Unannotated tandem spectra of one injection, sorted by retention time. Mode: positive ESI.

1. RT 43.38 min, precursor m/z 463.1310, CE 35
m/e: 193.121 194.062 194.970 207.130 208.150 209.052 381.024 399.111 444.287 445.000
Relative intensity: 28 43 19 29 23 27 15 21 24 100

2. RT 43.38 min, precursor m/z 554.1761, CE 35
m/e: 370.971 455.157 473.471 491.060 507.615 508.845 518.885 535.255 535.935 536.571
Relative intensity: 100 13 12 12 11 18 12 33 14 70

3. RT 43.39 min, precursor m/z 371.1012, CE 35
m/e: 325.383 355.094
Relative intensity: 4 100

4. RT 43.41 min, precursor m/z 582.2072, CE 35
m/e: 223.131 355.184 370.933 371.949 518.811
Relative intensity: 5 13 100 13 14

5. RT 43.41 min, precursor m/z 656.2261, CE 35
m/e: 207.192 223.079 267.226 280.980 297.042 355.130 370.958 429.007 444.996 592.582
Relative intensity: 10 19 11 6 8 54 100 9 39 20

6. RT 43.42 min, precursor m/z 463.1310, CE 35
m/e: 193.030 194.076 207.046 208.108 209.117 371.107 399.176 400.142 444.078 445.014
Relative intensity: 34 31 21 41 26 21 35 19 13 100

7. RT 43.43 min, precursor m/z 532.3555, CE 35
m/e: 375.151 431.169 487.165
Relative intensity: 5 43 100

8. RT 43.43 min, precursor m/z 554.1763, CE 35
m/e: 355.195 370.956 481.784 490.939 508.912 509.552 512.796 518.847 535.330 536.427
Relative intensity: 15 100 8 14 17 12 14 54 39 78

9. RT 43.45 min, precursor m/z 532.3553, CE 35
m/e: 375.208 431.154 432.182 487.124 488.259
Relative intensity: 5 50 12 100 23

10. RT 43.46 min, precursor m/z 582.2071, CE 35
m/e: 223.197 355.153 370.979 518.992
Relative intensity: 3 14 100 9

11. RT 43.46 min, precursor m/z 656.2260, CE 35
m/e: 207.145 223.096 267.042 281.098 355.099 371.023 388.930 428.947 444.898 592.629
Relative intensity: 9 21 6 6 41 100 6 7 40 16

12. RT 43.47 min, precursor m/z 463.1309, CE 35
m/e: 193.091 194.188 195.113 207.094 208.088 209.122 371.139 399.191 444.144 445.057
Relative intensity: 55 46 23 50 61 32 27 36 24 100

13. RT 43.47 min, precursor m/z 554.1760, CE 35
m/e: 371.028 490.661 491.324 508.350 509.345 518.189 518.853 535.344 536.292 537.185
Relative intensity: 88 11 13 13 44 18 16 31 100 18

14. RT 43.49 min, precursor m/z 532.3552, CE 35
m/e: 375.180 431.156 432.292 487.135 488.150
Relative intensity: 6 50 13 100 31

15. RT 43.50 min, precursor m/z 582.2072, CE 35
m/e: 223.138 281.101 355.068 371.022 518.802
Relative intensity: 4 3 16 100 11

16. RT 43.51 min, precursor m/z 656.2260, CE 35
m/e: 207.186 223.236 267.116 297.032 355.110 370.913 429.084 445.105 592.660 637.392
Relative intensity: 15 20 12 7 58 100 10 33 14 7

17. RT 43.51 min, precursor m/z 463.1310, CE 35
m/e: 193.051 194.140 207.066 208.234 209.241 370.973 398.939 400.075 417.152 444.958
Relative intensity: 34 26 17 27 18 19 24 15 16 100

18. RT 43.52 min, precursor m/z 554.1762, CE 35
m/e: 371.088 388.873 473.290 490.782 491.408 516.230 518.340 519.024 535.629 536.644
Relative intensity: 100 17 34 21 20 20 55 15 94 49

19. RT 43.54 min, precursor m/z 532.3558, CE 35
m/e: 375.227 431.218 432.201 487.188 488.237
Relative intensity: 6 49 15 100 25

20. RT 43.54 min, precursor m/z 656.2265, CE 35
m/e: 207.153 223.210 267.040 281.108 355.144 371.042 429.101 444.998 592.449 593.076
Relative intensity: 10 24 13 6 49 100 9 44 10 9

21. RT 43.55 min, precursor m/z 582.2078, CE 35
m/e: 223.150 355.058 371.000 518.796
Relative intensity: 3 15 100 11

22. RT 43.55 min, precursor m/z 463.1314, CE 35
m/e: 191.050 194.220 195.177 207.038 208.180 209.127 370.966 399.082 416.881 444.980
Relative intensity: 11 31 17 27 26 19 20 49 12 100

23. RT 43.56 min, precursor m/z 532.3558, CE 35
m/e: 375.186 376.247 431.213 432.193 487.446 488.223
Relative intensity: 4 5 15 48 21 100

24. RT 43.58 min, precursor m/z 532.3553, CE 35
m/e: 375.269 431.173 432.275 486.577 487.211 488.235
Relative intensity: 8 51 17 6 100 31

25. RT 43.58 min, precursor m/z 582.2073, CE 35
m/e: 223.132 355.066 370.965 518.912
Relative intensity: 3 14 100 12

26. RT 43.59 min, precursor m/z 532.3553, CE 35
m/e: 376.264 431.174 432.267 487.393 488.196
Relative intensity: 4 15 46 21 100

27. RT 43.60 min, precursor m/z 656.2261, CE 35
m/e: 207.081 223.078 267.149 281.148 297.093 355.160 371.167 429.023 445.057 592.685
Relative intensity: 11 23 10 7 9 52 100 12 42 14

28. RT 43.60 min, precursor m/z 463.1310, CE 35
m/e: 193.060 194.168 195.118 207.173 208.204 209.017 371.072 399.195 417.085 445.080
Relative intensity: 51 40 20 21 29 27 20 30 24 100

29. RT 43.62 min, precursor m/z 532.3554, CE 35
m/e: 375.193 431.190 432.157 487.157 488.205
Relative intensity: 6 48 11 100 23

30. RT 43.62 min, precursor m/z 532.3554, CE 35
m/e: 375.459 376.235 431.251 432.271 487.367 488.172
Relative intensity: 4 4 15 41 25 100

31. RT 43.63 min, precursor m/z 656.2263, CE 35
m/e: 207.061 223.176 267.082 280.983 297.057 355.125 370.966 429.101 445.077 592.654
Relative intensity: 10 19 10 7 6 58 100 11 29 13

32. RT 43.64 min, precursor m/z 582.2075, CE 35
m/e: 223.177 355.175 371.073 518.791
Relative intensity: 5 14 100 13

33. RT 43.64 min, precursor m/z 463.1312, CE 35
m/e: 193.175 194.235 195.066 207.003 208.125 209.092 371.167 399.078 444.874 445.714
Relative intensity: 21 22 16 25 18 17 15 29 100 20

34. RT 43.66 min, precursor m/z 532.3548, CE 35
m/e: 375.234 431.156 432.218 487.208 488.203
Relative intensity: 6 48 13 100 27

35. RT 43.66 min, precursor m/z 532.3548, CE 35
m/e: 376.231 431.153 432.179 487.231 488.182
Relative intensity: 3 13 41 16 100

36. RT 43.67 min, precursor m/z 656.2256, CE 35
m/e: 207.217 223.106 267.057 297.109 355.064 371.054 429.128 444.965 592.362 593.052
Relative intensity: 11 28 10 7 52 100 10 41 8 8

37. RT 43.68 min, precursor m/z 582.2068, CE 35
m/e: 223.141 355.082 370.932 518.760
Relative intensity: 5 18 100 10

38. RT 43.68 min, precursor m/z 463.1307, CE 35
m/e: 191.123 193.171 194.054 195.019 207.146 208.121 209.203 297.008 399.270 444.944
Relative intensity: 13 43 39 36 34 51 22 13 23 100

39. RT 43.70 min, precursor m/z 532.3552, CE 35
m/e: 375.206 431.173 432.184 487.181 488.264
Relative intensity: 6 48 13 100 24

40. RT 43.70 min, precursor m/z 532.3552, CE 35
m/e: 376.268 431.173 432.182 487.281 488.214
Relative intensity: 4 15 44 16 100

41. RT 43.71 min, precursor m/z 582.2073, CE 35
m/e: 223.130 355.122 370.975 518.982
Relative intensity: 5 15 100 12

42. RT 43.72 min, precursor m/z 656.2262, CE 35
m/e: 207.143 223.140 267.134 296.899 355.080 370.974 429.039 444.916 592.220 592.871
Relative intensity: 13 20 12 5 55 100 7 32 5 12

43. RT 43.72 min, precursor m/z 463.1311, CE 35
m/e: 193.069 194.146 195.089 207.162 208.098 209.024 297.109 399.272 444.682 445.300
Relative intensity: 35 57 27 61 40 31 23 42 100 63

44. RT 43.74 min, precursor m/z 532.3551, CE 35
m/e: 375.176 431.170 432.160 487.146 488.187
Relative intensity: 6 45 12 100 25

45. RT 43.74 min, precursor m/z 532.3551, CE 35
m/e: 375.314 376.307 431.338 432.291 487.374 488.175
Relative intensity: 4 4 17 43 22 100

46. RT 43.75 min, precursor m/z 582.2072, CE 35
m/e: 223.108 355.121 370.981 518.958
Relative intensity: 4 15 100 12

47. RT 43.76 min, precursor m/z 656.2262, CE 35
m/e: 206.971 223.108 267.010 281.178 355.090 370.991 429.042 444.981 592.562 637.739
Relative intensity: 13 20 13 10 61 100 14 44 13 6

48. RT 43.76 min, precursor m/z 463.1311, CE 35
m/e: 193.130 194.110 195.073 207.148 208.030 209.045 343.071 371.013 399.051 444.882
Relative intensity: 15 22 14 26 22 24 12 12 14 100

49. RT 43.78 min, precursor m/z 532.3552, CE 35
m/e: 375.215 431.200 432.271 487.165 488.281
Relative intensity: 6 49 14 100 23

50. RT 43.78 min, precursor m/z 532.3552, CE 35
m/e: 431.338 432.215 488.063
Relative intensity: 16 31 100

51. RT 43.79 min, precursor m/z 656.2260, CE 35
m/e: 191.095 207.159 223.138 266.992 281.229 355.174 371.000 444.987 592.290 592.979
Relative intensity: 6 11 20 12 6 52 100 44 11 11

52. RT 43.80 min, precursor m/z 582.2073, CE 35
m/e: 223.151 355.083 370.976 518.831
Relative intensity: 4 16 100 13

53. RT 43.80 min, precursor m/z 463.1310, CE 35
m/e: 193.121 194.096 195.084 207.172 208.092 209.093 371.017 399.100 417.110 444.883
Relative intensity: 32 20 19 32 39 23 19 23 18 100

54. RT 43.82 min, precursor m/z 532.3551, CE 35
m/e: 375.199 431.185 432.165 487.189 488.150
Relative intensity: 6 49 11 100 26

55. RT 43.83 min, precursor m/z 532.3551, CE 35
m/e: 375.141 376.297 431.348 432.272 487.451 488.205
Relative intensity: 3 5 19 39 22 100

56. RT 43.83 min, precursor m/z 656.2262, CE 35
m/e: 207.098 223.127 267.142 281.104 355.125 371.042 429.024 445.001 592.677 637.515
Relative intensity: 12 21 9 5 58 100 5 41 13 5

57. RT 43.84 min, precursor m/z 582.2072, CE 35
m/e: 223.003 297.049 355.036 370.982 518.515 519.131
Relative intensity: 5 3 18 100 6 8

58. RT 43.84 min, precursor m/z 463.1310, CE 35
m/e: 193.024 194.058 195.185 207.090 208.181 209.094 399.136 422.241 444.323 444.951
Relative intensity: 34 34 16 23 30 21 17 10 24 100

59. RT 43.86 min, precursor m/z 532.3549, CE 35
m/e: 375.179 431.151 432.211 487.192 488.201
Relative intensity: 4 49 13 100 22

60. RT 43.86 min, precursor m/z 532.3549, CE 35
m/e: 375.260 376.292 431.134 432.214 487.416 488.184
Relative intensity: 3 5 15 48 23 100

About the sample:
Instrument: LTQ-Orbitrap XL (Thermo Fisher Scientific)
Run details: blank injection
Data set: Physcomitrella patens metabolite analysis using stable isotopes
